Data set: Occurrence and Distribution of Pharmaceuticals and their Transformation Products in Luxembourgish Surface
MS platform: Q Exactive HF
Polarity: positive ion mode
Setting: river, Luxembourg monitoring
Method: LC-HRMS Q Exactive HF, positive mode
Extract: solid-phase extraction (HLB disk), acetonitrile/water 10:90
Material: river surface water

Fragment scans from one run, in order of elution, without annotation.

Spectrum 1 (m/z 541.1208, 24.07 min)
strong (>30%): 541.1219
weak (<5%): 200.9526 269.1281 473.2386 96.9006 300.6979 64.9776 316.1707 177.9824

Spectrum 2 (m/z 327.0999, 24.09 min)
strong (>30%): 327.1003
weak (<5%): 144.9348 57.0702 89.0600 133.0860 142.9386 62.9821 255.1584 319.9760 318.9019 229.1014 308.7326 151.9726

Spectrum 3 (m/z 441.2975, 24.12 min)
strong (>30%): 441.2942 315.1555
medium (5-30%): 208.9855 81.0701 130.0706 251.7739

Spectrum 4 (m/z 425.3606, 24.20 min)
strong (>30%): 425.3604 365.1937
medium (5-30%): 281.1362 357.1471
weak (<5%): 309.1308 207.0632 322.3101 327.1417 369.1515 71.0856 209.0280 383.2051 57.0701 155.0702 95.0856 85.1014

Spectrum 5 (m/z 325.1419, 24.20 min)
strong (>30%): 142.9388 325.1420
medium (5-30%): 86.0965
weak (<5%): 91.0544 233.1652 120.9664

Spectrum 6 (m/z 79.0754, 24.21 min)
strong (>30%): 63.9979 61.0109
medium (5-30%): 62.0187
weak (<5%): 62.9901

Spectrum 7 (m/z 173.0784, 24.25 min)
strong (>30%): 159.0134 173.0787
medium (5-30%): 144.9977 130.9820 156.9977
weak (<5%): 116.9663

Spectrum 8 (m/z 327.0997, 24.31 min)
strong (>30%): 327.1002
weak (<5%): 89.0598 62.9819 142.9388 255.1571 144.9344 109.1014 57.0702 302.0048 215.0144 123.9701 76.0787 162.8570 89.8662 161.0589 93.0880

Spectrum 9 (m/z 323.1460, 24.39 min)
strong (>30%): 134.0966 323.1464
medium (5-30%): 251.1671
weak (<5%): 220.8830 252.1703 234.8994 62.9818 83.0685 269.8273 299.8059 130.8580 157.8774

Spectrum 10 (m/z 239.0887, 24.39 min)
strong (>30%): 239.0895
medium (5-30%): 211.0119 225.0280 90.9767
weak (<5%): 88.8907 135.1371 220.1005 84.0807 152.8801 57.0802

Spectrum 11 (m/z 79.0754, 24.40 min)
strong (>30%): 63.9979 61.0109
medium (5-30%): 62.0187
weak (<5%): 62.9901

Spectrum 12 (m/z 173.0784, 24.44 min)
strong (>30%): 159.0134 173.0787
medium (5-30%): 144.9976 130.9820 116.9663
weak (<5%): 156.9977

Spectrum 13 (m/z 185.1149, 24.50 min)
strong (>30%): 185.1153
medium (5-30%): 157.1015
weak (<5%): 139.0422 88.9529 126.0917 74.8771

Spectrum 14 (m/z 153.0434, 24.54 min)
strong (>30%): 106.9639 104.9483 120.9796
medium (5-30%): 118.9640 122.9588 134.9588 136.9745 116.9483 124.9745 125.0391 88.9529
weak (<5%): 93.0218 107.0374 138.9901 91.9404 76.9532 148.9745 139.0423 58.9429 92.9483 94.9639 125.0477

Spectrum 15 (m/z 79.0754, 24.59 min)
strong (>30%): 63.9979 61.0109
medium (5-30%): 62.0187
weak (<5%): 62.9901

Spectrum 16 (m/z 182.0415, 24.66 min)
strong (>30%): 84.9599 85.9632
medium (5-30%): 102.9706 116.9860 134.9967 117.9895 103.9737 136.0000 150.0269
weak (<5%): 164.0419 120.9809 121.9843 100.1120 136.1190 102.8944 51.0496

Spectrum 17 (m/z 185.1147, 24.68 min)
strong (>30%): 88.9527 185.1152
medium (5-30%): 106.9633 120.9791 157.1014 138.9895 139.0420
weak (<5%): 129.0186 76.0384 85.9951 52.9637 143.0857

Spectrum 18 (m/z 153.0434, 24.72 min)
strong (>30%): 106.9639 104.9483 120.9795 88.9527
medium (5-30%): 118.9639 70.9806 56.9651 134.9588 122.9588 125.0391 116.9483 88.9911
weak (<5%): 124.9744 136.9745 76.9533 91.9405 58.9429 138.9899

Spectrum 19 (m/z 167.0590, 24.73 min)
strong (>30%): 70.9806 56.9651 88.9911 84.9598
medium (5-30%): 121.0171 107.0017 103.0067 116.9861
weak (<5%): 74.9755 134.9967 102.9704 139.0276 135.0325 152.9516

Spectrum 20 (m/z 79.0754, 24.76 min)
strong (>30%): 63.9979 61.0109
medium (5-30%): 62.0187
weak (<5%): 62.9901

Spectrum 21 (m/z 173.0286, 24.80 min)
strong (>30%): 159.0134
medium (5-30%): 173.0291 144.9977 130.9821 116.9663 156.9977
weak (<5%): 76.9281 127.0349

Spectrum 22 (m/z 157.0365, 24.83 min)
strong (>30%): 92.9498 110.9569 108.9413 124.9724
medium (5-30%): 122.9570 126.9519 110.9606 138.9520 140.9676 60.9579 120.9415 74.9735 128.9676
weak (<5%): 152.9675 129.0703 142.0777 92.9842 122.9752 95.9336 110.9878 98.9568 62.9359 80.9464 142.9874 70.9512

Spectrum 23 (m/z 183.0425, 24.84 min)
strong (>30%): 86.9559 84.9598 86.9641
medium (5-30%): 104.9635 104.9668 104.9748 118.9905 136.9896 102.9706 118.9827 118.9786 137.0007 120.9809 134.9969 116.9861 147.9381 85.9634 155.0857
weak (<5%): 164.1839 105.0337 108.9145 126.1351 125.9871

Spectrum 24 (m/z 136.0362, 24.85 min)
strong (>30%): 71.9520
weak (<5%): 103.9781 59.9407 89.8890

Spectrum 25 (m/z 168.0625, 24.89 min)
strong (>30%): 71.9520
medium (5-30%): 103.9782 121.9888 56.9650 136.0045
weak (<5%): 70.9805 89.9626 84.9598 88.9911

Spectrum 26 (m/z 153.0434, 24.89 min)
strong (>30%): 106.9639 104.9483 88.9527 120.9795
medium (5-30%): 70.9806 56.9651 118.9639 125.0391 134.9588 88.9911 116.9482 122.9588
weak (<5%): 136.9745 76.9533 124.9743 58.9429 139.0424 91.9404 139.0547 111.0233 138.9899 75.9453

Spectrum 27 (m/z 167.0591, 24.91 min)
strong (>30%): 70.9805 56.9650 84.9598 88.9911
medium (5-30%): 121.0171 107.0017 103.0067 116.9861 102.9704
weak (<5%): 134.9966 74.9755

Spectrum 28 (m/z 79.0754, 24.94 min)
strong (>30%): 63.9979 61.0108
medium (5-30%): 62.0187
weak (<5%): 62.9901

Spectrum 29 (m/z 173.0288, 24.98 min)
strong (>30%): 159.0133
medium (5-30%): 173.0290 144.9976 130.9820 156.9977 116.9663
weak (<5%): 76.9281

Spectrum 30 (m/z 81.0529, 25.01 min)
strong (>30%): 81.0529
medium (5-30%): 65.9937 63.0066
weak (<5%): 64.0144 79.0543 64.9859 54.0422 53.0389

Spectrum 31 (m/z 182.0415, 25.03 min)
strong (>30%): 84.9598 85.9632
medium (5-30%): 102.9704 116.9860 134.9965 117.9894 135.9997 150.0269 103.9737
weak (<5%): 120.9809 164.0424 149.0124 121.9842 150.0161

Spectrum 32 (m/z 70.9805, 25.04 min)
strong (>30%): 56.9651 70.9806
weak (<5%): 63.2764 57.5651 51.9310 52.6136 59.0769

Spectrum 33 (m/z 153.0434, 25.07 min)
strong (>30%): 106.9638 104.9483 88.9527 125.0390 120.9795 70.9805 56.9650
medium (5-30%): 118.9639 88.9911 134.9587 122.9588 116.9482
weak (<5%): 139.0547 111.0234 76.9532 139.0423 136.9744 124.9742 58.9428 91.9404 103.0066 107.0018 84.9597

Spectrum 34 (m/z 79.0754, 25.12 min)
strong (>30%): 63.9978 61.0108
medium (5-30%): 62.0186
weak (<5%): 62.9901

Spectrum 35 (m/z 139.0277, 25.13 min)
strong (>30%): 125.0391 111.0233
medium (5-30%): 121.0397 74.9310 69.0336
weak (<5%): 93.0702 93.0127 121.1015 88.9529 83.0494 95.0608 109.0315

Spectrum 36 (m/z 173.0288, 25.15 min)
strong (>30%): 159.0132
medium (5-30%): 173.0289 144.9976 130.9819 156.9977 116.9662

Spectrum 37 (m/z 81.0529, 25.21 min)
strong (>30%): 81.0529
medium (5-30%): 65.9937 63.0066
weak (<5%): 64.0144 79.0543 54.0422 64.9859 53.0388

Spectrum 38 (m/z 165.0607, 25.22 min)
strong (>30%): 104.9635 88.9686
medium (5-30%): 132.9584 150.9690 90.9478 118.9792 122.9740 74.9529 119.0191 118.9428 56.9424 72.9373 136.9897
weak (<5%): 102.9479 86.9528 101.0086 134.9562 136.9535 106.9791 133.0347

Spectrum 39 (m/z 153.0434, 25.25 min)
strong (>30%): 106.9638 104.9483 120.9795 125.0390 56.9650 70.9805 88.9527
medium (5-30%): 118.9639 104.9634 88.9911 134.9588 122.9588 84.9598 116.9482 111.0234
weak (<5%): 122.9741 124.9740 118.9791 136.9745 139.0547 136.9897 107.0016 138.9888 139.0422 90.9478 91.9403 76.9532 58.9428

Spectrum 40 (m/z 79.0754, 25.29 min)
strong (>30%): 63.9979 61.0108
medium (5-30%): 62.0186
weak (<5%): 62.9901

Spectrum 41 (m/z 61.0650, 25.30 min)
strong (>30%): 61.0650
medium (5-30%): 61.0399 61.0843 61.0109

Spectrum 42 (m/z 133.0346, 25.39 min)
strong (>30%): 104.9635 90.9478 56.9425 72.9372 122.9740
medium (5-30%): 118.9792 74.9529 118.9428 108.9584 105.0700 102.9478 88.9685 86.9529
weak (<5%): 119.0190 55.9346 105.0033 91.0544 120.9584 86.9929 106.9792

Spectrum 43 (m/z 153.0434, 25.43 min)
strong (>30%): 106.9638 104.9483 120.9795
medium (5-30%): 125.0390 56.9650 88.9528 104.9635 84.9598 118.9639 70.9806 122.9588 134.9588 122.9741 88.9911 124.9737 136.9745 111.0234 136.9896 116.9483 118.9791 90.9478
weak (<5%): 138.9888 108.9591 138.9940 107.0017 102.9709 91.9404 94.9639

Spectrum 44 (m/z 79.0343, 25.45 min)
strong (>30%): 63.9979 61.0108
medium (5-30%): 62.0187
weak (<5%): 62.9901

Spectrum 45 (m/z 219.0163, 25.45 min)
strong (>30%): 159.0134
medium (5-30%): 144.9977 173.0291 219.0169 130.9821
weak (<5%): 205.0010 116.9664 176.9698 61.0109 141.0009 173.1327

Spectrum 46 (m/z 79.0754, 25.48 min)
strong (>30%): 63.9979 61.0108
medium (5-30%): 62.0186
weak (<5%): 62.9901

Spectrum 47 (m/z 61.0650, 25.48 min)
strong (>30%): 61.0650
medium (5-30%): 61.0399 61.0109 61.0843

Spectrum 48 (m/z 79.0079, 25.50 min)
strong (>30%): 63.9979 61.0108
medium (5-30%): 62.0187
weak (<5%): 62.9901

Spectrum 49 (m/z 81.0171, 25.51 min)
strong (>30%): 81.0173 65.9937
medium (5-30%): 63.0066
weak (<5%): 64.0144 79.0543 64.9859 54.0422

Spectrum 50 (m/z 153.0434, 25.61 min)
strong (>30%): 106.9639 104.9483 84.9598 120.9795
medium (5-30%): 104.9635 125.0390 88.9527 56.9650 118.9639 122.9588 70.9805 122.9740 134.9588 111.0234 124.9733 88.9911 118.9791 108.9593 90.9478 136.9897 116.9482 107.0856 102.9704
weak (<5%): 136.9744 138.9885 139.0183 138.9939 93.0700

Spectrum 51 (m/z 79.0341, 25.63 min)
strong (>30%): 63.9979 61.0108
medium (5-30%): 62.0187
weak (<5%): 62.9901
